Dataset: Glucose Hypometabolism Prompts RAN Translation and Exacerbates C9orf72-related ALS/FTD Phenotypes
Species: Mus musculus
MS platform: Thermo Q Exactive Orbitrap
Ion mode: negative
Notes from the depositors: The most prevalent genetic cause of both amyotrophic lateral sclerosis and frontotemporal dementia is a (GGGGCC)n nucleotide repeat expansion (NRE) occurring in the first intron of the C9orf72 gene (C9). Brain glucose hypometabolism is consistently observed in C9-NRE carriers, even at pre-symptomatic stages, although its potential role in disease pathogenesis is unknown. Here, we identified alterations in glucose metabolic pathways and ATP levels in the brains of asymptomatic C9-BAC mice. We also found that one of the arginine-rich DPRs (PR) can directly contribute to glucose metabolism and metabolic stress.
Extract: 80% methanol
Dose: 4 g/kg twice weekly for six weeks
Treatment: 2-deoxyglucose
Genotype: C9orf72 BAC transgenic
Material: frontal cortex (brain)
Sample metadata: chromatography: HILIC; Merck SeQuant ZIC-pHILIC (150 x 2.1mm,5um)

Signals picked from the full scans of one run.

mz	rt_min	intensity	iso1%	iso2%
119.039	8.46	4.5e4	-	-
305.085	8.46	4.2e4	-	-
383.130	8.46	3.0e4	-	-
194.905	8.46	2.7e4	-	-
116.928	8.46	2.4e4	-	-
182.013	8.46	2.4e4	-	-
123.902	8.48	2.4e5	-	-
347.154	8.48	1.7e5	-	-
156.912	8.48	9.7e4	-	-
307.043	8.48	8.4e4	-	-
119.039	8.48	4.0e4	-	-
141.022	8.48	3.1e4	-	-
161.035	8.48	2.8e4	-	-
187.108	8.48	2.6e4	-	-
87.045	8.48	2.5e4	-	-
112.922	8.48	2.4e4	-	-
448.131	8.48	2.4e4	-	-
347.036	8.50	1.2e5	-	-
132.868	8.50	3.8e4	-	-
163.015	8.50	2.6e4	-	-
214.833	8.50	2.5e4	-	-
225.007	8.52	2.3e5	-	-
125.900	8.52	1.0e5	-	-
313.931	8.52	9.5e4	-	-
410.149	8.52	9.4e4	-	-
213.013	8.52	6.3e4	-	-
236.953	8.52	5.2e4	-	-
382.085	8.52	4.6e4	-	-
302.122	8.52	4.1e4	-	-
379.099	8.52	4.0e4	-	-
310.053	8.52	3.9e4	-	-
287.122	8.52	3.8e4	-	-
237.950	8.52	3.4e4	-	-
255.012	8.52	3.3e4	-	-
109.029	8.52	2.7e4	-	-
131.010	8.54	6.5e4	-	-
256.059	8.54	3.5e4	-	-
167.046	8.54	2.9e4	-	-
189.051	8.54	2.4e4	-	-
323.036	8.54	2.4e4	-	-
272.062	8.57	5.8e4	-	-
123.989	8.57	3.7e4	-	-
187.042	8.59	1.8e5	-	-
122.025	8.59	1.7e5	-	-
349.125	8.59	1.0e5	-	-
455.157	8.59	5.3e4	-	-
313.114	8.59	4.3e4	-	-
397.098	8.59	2.8e4	-	-
205.071	8.61	3.3e5	9	-
145.050	8.61	2.1e5	-	-
281.107	8.61	1.7e5	-	-
228.083	8.61	1.5e5	-	-
206.103	8.61	1.5e5	-	-
225.109	8.61	1.0e5	-	-
327.056	8.61	8.5e4	-	-
220.082	8.61	8.0e4	-	-
198.090	8.61	6.6e4	-	-
294.130	8.61	6.1e4	-	-
319.089	8.61	5.7e4	-	-
209.066	8.61	5.1e4	-	-
364.052	8.61	4.7e4	-	-
252.145	8.61	4.2e4	-	-
263.040	8.61	4.1e4	-	-
220.105	8.61	4.0e4	-	-
308.098	8.61	3.8e4	-	-
253.093	8.61	3.5e4	-	-
200.087	8.61	3.3e4	-	-
165.030	8.61	3.1e4	-	-
265.104	8.61	2.7e4	-	-
97.029	8.61	2.7e4	-	-
194.103	8.63	2.6e5	-	-
347.025	8.63	1.4e5	-	-
263.097	8.63	6.5e4	-	-
169.062	8.63	3.2e4	-	-
191.039	8.63	2.9e4	-	-
143.991	8.65	1.1e5	-	-
219.977	8.65	3.4e4	-	-
262.093	8.65	2.4e4	-	-
343.187	8.67	7.8e4	-	-
266.085	8.67	7.5e4	-	-
272.026	8.67	2.6e4	-	-
346.162	8.67	2.4e4	-	-
146.966	8.69	2.5e5	-	-
242.051	8.69	2.3e5	-	-
179.056	8.69	1.8e5	10	-
188.972	8.69	7.7e4	-	-
256.086	8.69	7.4e4	-	-
420.028	8.69	5.8e4	-	-
479.207	8.69	5.7e4	-	-
238.009	8.69	4.0e4	-	-
329.171	8.69	2.8e4	-	-
82.972	8.69	2.6e4	-	-
187.010	8.71	1.2e5	-	-
80.975	8.71	6.6e4	-	-
125.900	8.71	6.4e4	-	-
255.094	8.71	5.7e4	-	-
236.953	8.71	4.7e4	-	-
254.026	8.71	3.9e4	-	-
193.035	8.71	3.4e4	-	-
265.044	8.71	3.2e4	-	-
237.950	8.71	3.1e4	-	-
310.053	8.71	2.9e4	-	-
237.025	8.71	2.6e4	-	-
209.004	8.71	2.5e4	-	-
140.986	8.73	3.0e5	-	-
163.025	8.73	2.4e5	7	-
142.975	8.73	6.6e4	-	-
160.977	8.73	4.0e4	-	-
220.018	8.73	2.4e4	-	-
262.069	8.75	1.5e5	-	-
354.083	8.75	6.2e4	-	-
252.120	8.75	5.4e4	-	-
225.061	8.75	4.7e4	-	-
383.122	8.75	4.7e4	-	-
166.072	8.75	3.9e4	-	-
284.990	8.75	3.9e4	-	-
338.056	8.75	2.6e4	-	-
215.033	8.77	9.6e4	-	-
89.047	8.77	4.9e4	-	-
372.093	8.77	4.7e4	-	-
248.054	8.77	4.5e4	-	-
163.040	8.77	4.4e4	-	-
199.072	8.77	2.4e4	-	-
219.014	8.79	2.1e5	-	-
118.918	8.79	1.7e5	-	-
201.113	8.79	1.1e5	-	-
313.931	8.79	9.7e4	-	-
203.067	8.79	7.0e4	-	-
218.963	8.79	5.6e4	-	-
354.031	8.79	4.8e4	-	-
344.072	8.79	3.6e4	-	-
133.050	8.79	3.5e4	-	-
144.030	8.81	2.9e5	7	-
338.073	8.81	2.7e5	12	-
126.019	8.81	1.8e5	-	-
180.087	8.81	1.8e5	-	-
320.011	8.81	6.5e4	-	-
217.029	8.81	3.5e4	-	-
225.055	8.81	2.9e4	-	-
139.999	8.81	2.9e4	-	-
182.013	8.81	2.6e4	-	-
112.988	8.83	2.9e5	-	-
116.035	8.83	2.9e5	-	-
336.057	8.83	7.2e4	-	-
197.012	8.83	4.5e4	-	-
224.063	8.83	4.2e4	-	-
668.342	8.83	4.2e4	71	-
192.034	8.83	3.2e4	-	-
112.012	8.83	2.9e4	-	-
159.077	8.85	1.5e5	-	-
226.012	8.85	1.4e5	-	-
125.900	8.85	6.7e4	-	-
228.009	8.85	5.0e4	-	-
268.049	8.85	3.3e4	-	-
331.067	8.85	3.0e4	-	-
311.062	8.88	5.6e4	-	-
342.141	8.88	4.8e4	-	-
171.077	8.88	4.5e4	-	-
288.909	8.88	3.4e4	-	-
328.963	8.88	3.0e4	-	-
167.002	8.88	2.8e4	-	-
317.995	8.88	2.7e4	-	-
157.014	8.88	2.5e4	-	-
374.084	8.88	2.4e4	-	-
157.062	8.90	1.2e5	-	-
383.046	8.90	9.3e4	-	-
138.023	8.90	8.4e4	-	-
197.045	8.90	7.4e4	-	-
286.912	8.90	6.3e4	-	-
137.986	8.90	5.9e4	-	-
392.094	8.90	3.2e4	-	-
374.032	8.90	2.7e4	-	-
221.089	8.92	2.1e5	-	-
170.997	8.92	1.3e5	-	-
247.057	8.92	9.8e4	-	-
202.012	8.92	9.7e4	-	-
365.085	8.92	3.0e4	-	-
139.007	8.92	2.9e4	-	-
390.981	8.92	2.5e4	-	-
347.097	8.94	3.0e5	8	-
359.038	8.94	2.7e5	12	-
189.004	8.94	2.2e5	-	-
122.025	8.94	1.8e5	-	-
161.068	8.94	1.0e5	-	-
349.028	8.94	7.8e4	-	-
101.035	8.94	6.4e4	-	-
389.049	8.94	6.0e4	-	-
393.033	8.94	4.8e4	-	-
381.030	8.94	4.3e4	-	-
323.065	8.94	3.7e4	-	-
343.011	8.94	3.4e4	-	-
119.039	8.94	3.2e4	-	-
199.041	8.94	3.1e4	-	-
288.996	8.94	3.0e4	-	-
152.996	8.94	2.8e4	-	-
141.023	8.94	2.6e4	-	-
195.906	8.94	2.6e4	-	-
229.000	8.94	2.6e4	-	-
137.035	8.96	3.2e5	8	-
436.964	8.96	1.7e5	22	-
267.025	8.96	1.7e5	-	-
376.064	8.96	9.4e4	-	-
350.109	8.96	7.7e4	-	-
375.033	8.96	4.9e4	-	-
110.985	8.96	4.6e4	-	-
371.051	8.96	4.1e4	-	-
113.061	8.96	3.5e4	-	-
224.803	8.96	3.4e4	-	-
168.078	8.96	3.2e4	-	-
157.050	8.98	1.6e5	-	-
163.061	8.98	5.3e4	-	-
124.985	8.98	4.9e4	-	-
329.018	8.98	2.6e4	-	-
119.069	8.98	2.5e4	-	-
132.982	9.00	5.3e4	-	-
367.101	9.00	4.7e4	-	-
119.030	9.00	3.4e4	-	-
260.077	9.00	3.0e4	-	-
173.093	9.02	1.7e5	-	-
287.066	9.02	1.4e5	-	-
124.986	9.02	8.7e4	-	-
173.082	9.02	6.2e4	-	-
155.046	9.04	1.6e5	-	-
300.953	9.04	1.1e5	-	-
299.955	9.04	9.3e4	21	-
330.932	9.04	5.0e4	-	-
309.101	9.04	4.2e4	-	-
454.911	9.04	4.2e4	-	-
463.012	9.04	3.2e4	-	-
315.039	9.04	2.9e4	-	-
141.011	9.04	2.8e4	-	-
299.007	9.06	2.7e5	10	-
125.991	9.06	1.1e5	-	-
272.100	9.06	8.6e4	-	-
262.769	9.06	6.7e4	-	-
316.034	9.06	5.0e4	-	-
315.003	9.06	4.2e4	-	-
79.957	9.06	4.0e4	-	-
264.766	9.06	3.9e4	-	-
288.980	9.06	3.8e4	-	-
122.976	9.06	3.3e4	-	-
203.023	9.06	3.0e4	-	-
329.088	9.06	2.9e4	-	-
376.933	9.09	3.4e5	14	14
307.070	9.09	1.5e5	-	-
217.048	9.09	1.0e5	-	-
206.994	9.09	7.5e4	-	-
260.772	9.09	6.9e4	-	-
106.981	9.09	4.3e4	-	-
272.972	9.09	4.3e4	-	-
241.093	9.09	3.7e4	-	-
202.969	9.09	3.4e4	-	-
114.031	9.09	2.5e4	-	-
152.072	9.09	2.5e4	-	-
226.801	9.09	2.5e4	-	-
126.942	9.11	8.6e4	-	-
124.955	9.11	4.9e4	-	-
239.039	9.11	3.7e4	-	-
219.045	9.11	2.8e4	-	-
126.899	9.13	1.8e5	-	-
347.076	9.13	5.0e4	-	-
365.075	9.13	4.6e4	-	-
283.035	9.13	3.9e4	-	-
335.065	9.13	3.6e4	-	-
309.987	9.13	3.2e4	-	-
87.045	9.13	2.6e4	-	-
126.898	9.15	7.7e4	-	-
358.700	9.15	6.5e4	-	-
98.967	9.15	4.5e4	-	-
108.996	9.15	4.4e4	-	-
125.029	9.15	3.2e4	-	-
201.088	9.15	2.6e4	-	-
124.040	9.17	3.4e5	-	-
217.836	9.17	2.2e5	-	-
159.030	9.17	2.0e5	10	-
158.910	9.17	4.4e4	-	-
284.949	9.17	3.2e4	-	-
256.995	9.17	2.8e4	-	-
185.118	9.17	2.7e4	-	-
257.176	9.17	2.6e4	-	-
304.770	9.17	2.6e4	-	-
234.158	9.17	2.5e4	-	-
122.025	9.19	1.9e5	-	-
126.941	9.19	1.4e5	-	-
286.942	9.19	5.9e4	-	-
141.030	9.19	5.6e4	-	-
443.643	9.19	5.0e4	-	-
119.039	9.19	4.6e4	-	-
150.002	9.19	4.0e4	-	-
450.639	9.19	3.4e4	-	-
150.019	9.19	3.4e4	-	-
383.114	9.21	1.9e5	20	-
223.020	9.21	1.2e5	-	-
126.911	9.21	1.2e5	-	-
318.912	9.21	5.7e4	-	-
318.947	9.21	4.7e4	-	-
126.709	9.21	4.1e4	-	-
405.671	9.21	3.4e4	-	-
359.099	9.21	2.7e4	-	-
208.908	9.21	2.5e4	-	-
336.979	9.23	1.9e5	-	-
360.837	9.23	6.3e4	-	-
374.969	9.23	3.5e4	-	-
344.132	9.23	3.3e4	-	-
217.083	9.23	3.1e4	-	-
376.752	9.23	2.9e4	-	-
221.078	9.23	2.9e4	-	-
171.066	9.25	3.6e5	12	8
317.948	9.25	3.5e5	18	-
359.896	9.25	2.7e5	-	-
301.869	9.25	2.6e5	15	-
173.056	9.25	1.7e5	-	-
348.990	9.25	1.6e5	-	-
361.012	9.25	1.0e5	-	-
281.099	9.25	6.6e4	-	-
276.799	9.25	6.5e4	-	-
116.972	9.25	5.3e4	-	-
336.942	9.25	4.0e4	-	-
192.087	9.25	3.8e4	-	-
407.669	9.25	3.7e4	-	-
451.010	9.25	3.6e4	-	-
312.870	9.25	3.3e4	-	-
181.009	9.25	3.2e4	-	-
327.932	9.25	3.1e4	-	-
257.139	9.25	2.8e4	-	-
268.032	9.27	1.4e5	-	-
293.121	9.27	1.0e5	-	-
395.944	9.27	5.4e4	-	-
334.963	9.27	3.5e4	-	-
267.072	9.27	3.3e4	-	-
380.713	9.27	3.2e4	-	-
271.105	9.27	3.2e4	-	-
92.975	9.27	3.0e4	-	-
379.726	9.27	2.7e4	-	-
126.909	9.30	2.6e5	-	-
302.867	9.30	2.0e5	-	-
126.868	9.30	1.6e5	-	-
316.916	9.30	1.2e5	-	-
126.913	9.30	7.7e4	-	-
126.920	9.30	4.9e4	-	-
276.931	9.30	3.6e4	-	-
222.893	9.30	3.3e4	-	-
340.924	9.30	3.1e4	-	-
236.992	9.30	2.6e4	-	-
119.001	9.30	2.6e4	-	-
96.987	9.30	2.5e4	-	-
456.824	9.32	1.1e5	23	-
243.123	9.32	4.5e4	-	-
246.981	9.32	3.8e4	-	-
133.041	9.32	2.6e4	-	-
336.898	9.34	4.6e4	-	-
119.039	9.34	4.2e4	-	-
258.921	9.34	3.5e4	-	-
263.012	9.34	2.9e4	-	-
227.201	9.34	2.7e4	-	-
305.023	9.36	5.8e4	-	-
381.009	9.36	5.6e4	-	-
205.083	9.36	3.3e4	-	-
154.947	9.38	1.2e5	-	-
116.928	9.38	6.6e4	-	-
352.104	9.38	6.5e4	-	-
254.961	9.38	3.5e4	-	-
246.041	9.38	3.3e4	-	-
141.011	9.38	2.5e4	-	-
406.902	9.38	2.5e4	-	-
194.906	9.40	2.0e5	-	-
99.006	9.40	1.9e5	-	-
232.924	9.40	1.8e5	-	-
225.030	9.40	9.2e4	-	-
286.912	9.40	6.8e4	-	-
310.902	9.40	6.0e4	-	-
292.946	9.40	5.2e4	-	-
233.978	9.40	4.9e4	-	-
262.768	9.40	4.8e4	-	-
272.883	9.40	4.4e4	-	-
253.093	9.40	4.0e4	-	-
234.976	9.40	3.6e4	-	-
288.909	9.40	3.3e4	-	-
264.766	9.40	3.2e4	-	-
292.891	9.40	2.8e4	-	-
233.924	9.40	2.8e4	-	-
195.906	9.40	2.6e4	-	-
317.001	9.40	2.4e4	-	-
208.934	9.42	2.7e5	-	-
173.957	9.42	1.7e5	14	-
312.822	9.42	1.2e5	-	-
174.954	9.42	1.1e5	-	-
404.938	9.42	7.8e4	-	-
234.999	9.42	6.2e4	-	-
238.050	9.42	5.3e4	-	-
364.984	9.42	3.8e4	-	-
260.771	9.42	3.6e4	-	-
381.030	9.42	3.6e4	-	-
326.961	9.44	2.9e5	10	8
189.004	9.44	2.4e5	-	-
393.080	9.44	1.3e5	-	-
210.931	9.44	1.0e5	-	-
313.931	9.44	6.5e4	-	-
128.010	9.44	4.4e4	-	-
209.934	9.44	3.5e4	-	-
